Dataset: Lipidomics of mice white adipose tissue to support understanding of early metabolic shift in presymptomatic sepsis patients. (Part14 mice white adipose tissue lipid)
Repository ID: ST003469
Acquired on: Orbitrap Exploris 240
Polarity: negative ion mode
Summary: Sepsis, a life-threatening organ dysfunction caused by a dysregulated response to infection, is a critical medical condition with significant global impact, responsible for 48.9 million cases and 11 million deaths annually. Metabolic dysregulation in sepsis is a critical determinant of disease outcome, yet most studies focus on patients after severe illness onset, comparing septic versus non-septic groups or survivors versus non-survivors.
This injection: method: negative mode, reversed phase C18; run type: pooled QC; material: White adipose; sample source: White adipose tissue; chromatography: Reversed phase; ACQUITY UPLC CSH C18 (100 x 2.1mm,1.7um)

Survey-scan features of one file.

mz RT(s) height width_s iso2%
1070.114 583 6.9e5 9 -
1098.215 584 5.5e5 12 -
1258.996 586 3.4e5 9 57
572.481 587 1.1e6 8 32
766.539 587 4.3e5 10 -
599.500 588 6.3e5 7 -
724.528 588 4.6e5 14 -
1257.997 588 4.1e5 10 -
1266.028 588 3.7e5 9 -
671.398 588 3.6e5 9 46
743.139 589 2.1e6 12 56
1089.125 589 2.1e6 9 -
1013.089 589 2.0e6 9 89
966.202 589 4.9e5 24 -
1247.102 589 4.5e5 9 98
1091.121 589 4.3e5 10 20
650.497 589 4.1e5 8 -
878.215 589 8.0e5 10 -
788.544 590 1.1e6 13 -
789.144 590 7.8e5 10 55
445.085 590 5.3e5 21 25
593.122 591 1.4e6 11 30
832.597 591 7.7e5 15 -
1030.091 591 4.3e5 24 -
995.074 591 1.1e6 13 -
1050.150 591 9.1e5 10 83
922.578 591 8.1e5 11 22
1032.091 591 6.7e5 24 63
1000.073 591 4.7e5 11 -
984.549 591 4.4e5 12 -
1040.121 592 1.4e6 17 83
297.047 592 1.1e6 32 -
898.578 592 4.9e5 15 -
858.526 592 3.6e5 10 -
1067.073 592 3.4e5 15 62
997.076 593 1.2e6 12 -
992.074 594 1.5e6 10 80
1056.043 594 1.3e6 12 103
977.150 594 1.1e6 11 73
1038.121 594 9.3e5 12 -
989.046 594 6.3e5 10 -
1066.074 594 4.5e5 14 -
982.044 595 1.3e6 11 108
1132.135 595 3.4e5 14 -
963.119 595 1.7e6 10 77
986.045 595 1.2e6 10 76
1051.011 595 5.3e5 12 -
1037.121 596 1.1e6 12 -
1047.015 596 9.7e5 12 -
1027.161 597 3.4e6 11 36
990.041 597 3.9e5 12 -
1052.009 597 3.8e5 11 -
1025.161 598 3.7e6 11 -
1048.012 598 1.7e6 11 56
1046.013 598 1.2e6 12 -
1037.982 598 4.4e5 10 61
957.125 598 3.6e5 10 -
1113.135 599 3.5e5 9 88
1061.136 599 4.0e5 9 -
1139.154 600 8.1e5 9 93
1088.147 600 5.5e5 5 -
1063.134 600 5.3e5 9 53
880.606 600 3.7e5 12 -
1160.055 600 3.5e5 9 -
1162.054 601 4.0e5 10 57
966.108 601 1.1e6 15 86
976.132 601 5.9e5 10 -
958.070 601 5.6e5 9 57
978.129 601 4.1e5 5 -
956.071 601 3.4e5 10 -
947.178 602 6.0e5 18 71
1198.029 602 4.3e5 10 62
221.842 602 4.0e5 18 -
726.307 604 4.5e5 7 30
1088.123 604 4.2e5 14 -
724.309 604 3.9e5 8 -
219.845 604 6.2e5 17 -
207.837 606 3.6e5 18 -
1082.121 607 2.2e6 9 85
1019.182 608 2.2e6 10 -
1097.198 608 1.8e6 9 88
1053.167 608 1.1e6 14 78
997.096 608 5.2e5 9 -
1021.183 608 2.7e6 11 51
1072.094 608 2.1e6 14 -
1046.200 608 8.4e5 10 83
998.094 608 5.8e5 9 47
1074.093 609 2.4e6 14 51
1006.120 609 6.7e5 9 -
1092.058 610 9.4e5 10 73
983.205 611 3.1e6 18 84
1138.064 611 1.0e6 10 53
748.528 611 6.1e5 11 -
747.136 611 4.6e5 13 -
1128.036 611 4.6e5 10 -
943.186 611 4.4e5 9 101
1030.186 612 9.0e5 5 -
1136.063 612 7.0e5 11 -
724.529 612 3.4e5 22 -
595.101 612 3.3e6 8 39
1127.167 612 5.8e5 10 -
1129.167 612 5.2e5 10 -
641.107 612 3.7e5 8 41
1102.087 613 1.7e6 10 -
1003.170 613 1.4e6 10 -
1001.173 613 1.2e6 10 -
1005.168 613 6.7e5 11 -
1090.059 613 6.2e5 10 -
1007.167 614 2.6e6 9 72
971.190 614 1.7e6 10 -
1111.123 614 5.1e5 10 -
1015.198 614 4.6e5 13 37
881.136 614 4.6e5 10 -
1082.185 614 5.4e5 13 -
1036.117 615 2.2e6 8 79
1100.089 615 1.5e6 10 -
807.103 615 9.3e5 10 15
1112.121 615 6.5e5 10 -
249.978 615 4.8e5 129 -
847.581 615 3.3e5 12 -
898.578 616 1.8e6 13 18
1011.207 616 1.6e6 11 -
1079.189 616 1.0e6 10 81
921.150 616 8.1e5 10 80
899.151 616 6.6e5 12 -
1128.169 616 5.5e5 10 -
1050.149 616 3.6e5 12 -
960.549 616 1.1e6 12 17
1004.170 616 8.4e5 10 -
1028.536 616 5.5e5 13 23
820.563 617 6.1e5 13 46
801.127 617 4.5e5 12 -
966.565 618 5.0e5 13 -
686.513 619 4.2e5 10 -
1189.136 619 3.7e5 9 -
1033.157 620 3.6e5 8 -
1063.137 621 8.4e5 8 51
1062.139 621 6.7e5 8 -
1198.028 621 4.7e5 10 62
1216.088 621 3.8e5 8 81
935.112 621 1.7e6 10 -
1139.154 621 1.0e6 8 99
1089.159 621 7.1e5 6 76
1208.059 621 7.0e5 10 55
760.354 621 4.4e5 6 57
256.955 621 4.2e5 46 -
1187.135 621 4.1e5 11 -
784.511 621 4.0e5 11 -
751.458 621 4.0e5 7 -
1051.149 621 3.4e5 11 -
750.325 622 7.2e5 6 91
1206.061 622 5.7e5 10 -
1061.138 623 6.5e5 10 -
679.496 623 5.4e5 8 -
856.607 623 6.0e5 13 -
936.112 624 1.8e6 9 68
928.080 624 7.5e5 4 40
947.135 624 3.8e5 4 -
917.186 625 1.0e6 5 56
1006.122 625 7.7e5 5 92
926.081 625 6.1e5 5 -
998.083 625 5.8e5 7 28
1128.174 627 9.5e5 6 -
996.081 627 6.9e5 8 -
943.184 627 4.8e5 6 106
1126.169 627 2.8e6 27 -
997.079 627 8.5e5 8 -
1014.090 627 3.7e5 6 -
749.135 628 5.8e5 8 -
1090.124 629 1.2e6 8 -
890.197 629 1.1e6 10 -
995.077 629 6.2e5 8 -
1101.212 629 4.4e5 22 -
461.116 630 3.0e6 10 30
671.099 630 7.7e5 14 -
1133.132 630 4.5e5 27 -
971.184 630 4.2e5 7 -
736.528 630 3.9e5 8 -
507.121 630 1.5e6 10 30
891.195 630 1.2e6 8 -
1013.090 630 5.0e5 3 -
1121.135 630 3.6e5 7 -
1013.200 631 1.5e6 9 -
889.197 631 1.2e6 9 -
1100.214 631 1.2e6 27 -
789.144 631 1.1e6 11 57
1140.086 631 6.9e5 16 -
1111.106 631 6.5e5 31 -
823.152 631 3.6e5 8 -
727.107 632 3.7e6 10 59
1132.132 632 5.8e5 23 -
316.075 632 2.0e6 10 -
1026.396 632 1.8e6 6 -
1142.085 632 9.3e5 26 96
731.104 632 5.1e5 8 -
1134.132 632 3.4e5 18 -
673.098 633 3.5e5 10 -
201.071 634 7.5e5 11 -
730.178 634 7.3e5 10 -
1165.122 634 6.6e5 20 -
